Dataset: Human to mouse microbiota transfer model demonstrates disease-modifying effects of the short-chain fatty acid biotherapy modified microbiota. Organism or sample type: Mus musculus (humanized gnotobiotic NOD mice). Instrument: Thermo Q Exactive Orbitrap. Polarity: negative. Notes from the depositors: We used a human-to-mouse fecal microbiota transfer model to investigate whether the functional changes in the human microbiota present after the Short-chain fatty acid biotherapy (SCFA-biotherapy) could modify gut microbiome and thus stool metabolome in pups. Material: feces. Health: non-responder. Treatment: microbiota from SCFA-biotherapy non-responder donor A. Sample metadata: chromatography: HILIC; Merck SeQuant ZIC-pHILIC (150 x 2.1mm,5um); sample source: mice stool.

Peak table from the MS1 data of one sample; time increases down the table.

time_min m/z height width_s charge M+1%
8.52 332.1212 3.1e5 12 - -
8.52 183.0411 2.9e5 20 - -
8.52 235.1192 2.7e5 17 - -
8.52 339.1200 2.3e5 15 - -
8.54 239.0672 2.7e5 16 - -
8.54 267.1237 2.5e5 45 - -
8.54 220.0615 2.1e5 5 - -
8.55 211.0724 2.2e6 37 - -
8.55 182.0459 1.6e6 18 - -
8.55 258.1444 8.5e5 47 - -
8.55 248.1037 7.7e5 18 - -
8.55 283.5658 5.3e5 16 - -
8.55 333.1092 3.5e5 23 - -
8.55 451.2197 2.6e5 11 - -
8.55 391.1175 2.0e5 6 - -
8.57 221.0125 9.8e5 16 - -
8.57 178.0509 4.4e5 16 - -
8.57 111.0087 3.9e5 15 - -
8.57 183.0775 3.5e5 44 - -
8.57 282.1457 3.4e5 37 - -
8.57 353.1348 3.0e5 50 - -
8.57 365.1348 2.5e5 5 - -
8.57 342.1188 2.4e5 11 - -
8.58 299.1243 6.9e5 38 - -
8.58 336.1679 3.2e5 15 - -
8.58 235.0279 2.7e5 5 - -
8.60 257.0668 2.1e6 29 - -
8.60 206.9968 9.0e5 14 - -
8.60 210.0408 2.7e5 20 - -
8.60 376.1523 2.3e5 8 - -
8.60 290.1248 2.3e5 37 - -
8.60 131.0349 2.3e5 22 - -
8.61 262.1194 3.8e5 38 - -
8.61 290.0674 3.8e5 20 - -
8.61 595.1295 3.3e5 14 - -
8.61 309.1459 2.8e5 36 - -
8.61 296.1330 2.8e5 29 - -
8.61 412.1247 2.5e5 81 - -
8.61 256.1188 2.0e5 12 - -
8.63 373.1771 2.3e6 18 1 27
